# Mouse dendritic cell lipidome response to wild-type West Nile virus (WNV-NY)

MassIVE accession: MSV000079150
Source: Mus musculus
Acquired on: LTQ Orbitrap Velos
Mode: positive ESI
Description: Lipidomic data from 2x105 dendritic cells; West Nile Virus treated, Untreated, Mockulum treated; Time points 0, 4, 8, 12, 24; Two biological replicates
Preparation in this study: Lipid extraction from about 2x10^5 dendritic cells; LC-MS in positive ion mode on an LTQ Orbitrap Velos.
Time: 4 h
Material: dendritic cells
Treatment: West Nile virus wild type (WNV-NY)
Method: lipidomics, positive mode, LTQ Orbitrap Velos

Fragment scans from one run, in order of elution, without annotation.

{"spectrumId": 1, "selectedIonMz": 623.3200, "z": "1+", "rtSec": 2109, "peaks": {"623.324": 999, "434.162": 207, "433.159": 109, "435.164": 101, "147.118": 31, "245.000": 24, "378.098": 21, "377.096": 19, "148.122": 15, "295.112": 14, "296.116": 13, "321.032": 12, "566.257": 10, "190.169": 10}}

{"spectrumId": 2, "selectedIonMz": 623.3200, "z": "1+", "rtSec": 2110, "peaks": {"567.274": 999, "434.186": 545, "433.176": 390, "511.224": 342, "566.310": 304, "510.220": 264, "417.144": 240, "435.170": 179, "336.169": 82, "454.122": 60, "337.196": 60, "335.145": 59, "352.172": 56, "378.118": 54}}

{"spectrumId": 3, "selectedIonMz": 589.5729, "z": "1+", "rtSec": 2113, "peaks": {"308.262": 999, "449.394": 967, "282.240": 381, "571.607": 268, "291.310": 189, "572.304": 183, "573.395": 96, "533.362": 92, "530.262": 91, "553.350": 82, "501.438": 81, "450.117": 81, "558.916": 77, "544.238": 75}}

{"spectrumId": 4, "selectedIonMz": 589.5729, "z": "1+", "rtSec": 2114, "peaks": {"308.221": 999, "449.515": 594, "282.241": 370, "571.519": 262, "291.346": 171, "572.492": 163, "448.720": 126, "500.407": 90, "273.309": 89, "325.285": 76, "533.263": 73, "489.454": 65, "554.453": 62, "309.306": 53}}

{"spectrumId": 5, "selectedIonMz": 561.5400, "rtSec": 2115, "peaks": {"280.239": 999, "544.584": 914, "526.632": 473, "543.468": 472, "451.197": 382, "550.034": 377, "531.353": 327, "263.289": 176, "450.126": 167, "503.945": 165, "459.245": 141, "282.327": 130, "501.043": 126, "501.676": 118}}

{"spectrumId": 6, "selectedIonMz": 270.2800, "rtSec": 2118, "peaks": {"228.173": 999, "253.217": 984, "116.159": 803, "214.243": 710, "172.194": 575, "234.232": 495, "216.244": 433, "144.138": 429, "128.100": 421, "111.130": 383, "215.024": 381, "195.208": 376, "71.098": 365, "177.200": 329}}

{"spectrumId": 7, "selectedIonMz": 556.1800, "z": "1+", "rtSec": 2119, "peaks": {"538.345": 999, "500.382": 923, "539.427": 810, "511.418": 358, "310.256": 288, "540.340": 154, "548.069": 149, "311.311": 127, "312.275": 113, "499.438": 110, "157.121": 110, "493.465": 102, "277.226": 83, "407.486": 77}}

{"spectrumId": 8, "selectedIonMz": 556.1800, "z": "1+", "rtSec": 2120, "peaks": {"500.346": 999, "539.435": 710, "538.387": 358, "547.342": 226, "511.335": 225, "493.592": 202, "337.306": 142, "499.370": 124, "521.357": 87, "492.945": 75, "258.092": 74, "345.319": 70, "471.435": 66, "299.246": 63}}

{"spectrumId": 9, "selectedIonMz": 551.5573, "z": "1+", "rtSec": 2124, "peaks": {"282.279": 999, "270.310": 577, "533.472": 242, "495.395": 163, "534.447": 96, "479.474": 53, "463.542": 53, "295.365": 46, "381.347": 45, "493.562": 42, "239.186": 42, "523.693": 36, "418.850": 32, "422.682": 32}}

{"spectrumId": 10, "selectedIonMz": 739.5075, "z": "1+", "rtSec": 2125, "peaks": {"521.363": 999, "219.104": 603, "739.514": 272, "303.150": 129, "721.561": 109, "203.095": 64, "388.200": 46, "522.442": 42, "169.966": 31, "683.445": 28, "503.412": 14, "549.380": 13, "311.259": 12}}

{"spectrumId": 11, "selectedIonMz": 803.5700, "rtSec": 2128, "peaks": {"219.147": 999, "220.147": 825, "786.696": 449, "674.394": 203, "221.239": 172, "730.531": 143, "785.226": 135, "784.026": 122, "728.709": 119, "786.001": 105, "561.489": 105, "673.173": 89, "618.398": 68, "768.742": 68}}

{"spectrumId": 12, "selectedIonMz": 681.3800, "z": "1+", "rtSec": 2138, "peaks": {"622.448": 999, "311.379": 518, "663.639": 500, "621.399": 494, "664.707": 374, "463.300": 365, "486.991": 283, "636.485": 260, "442.936": 201, "625.409": 160, "661.203": 148, "673.093": 139, "552.468": 138, "635.574": 137}}
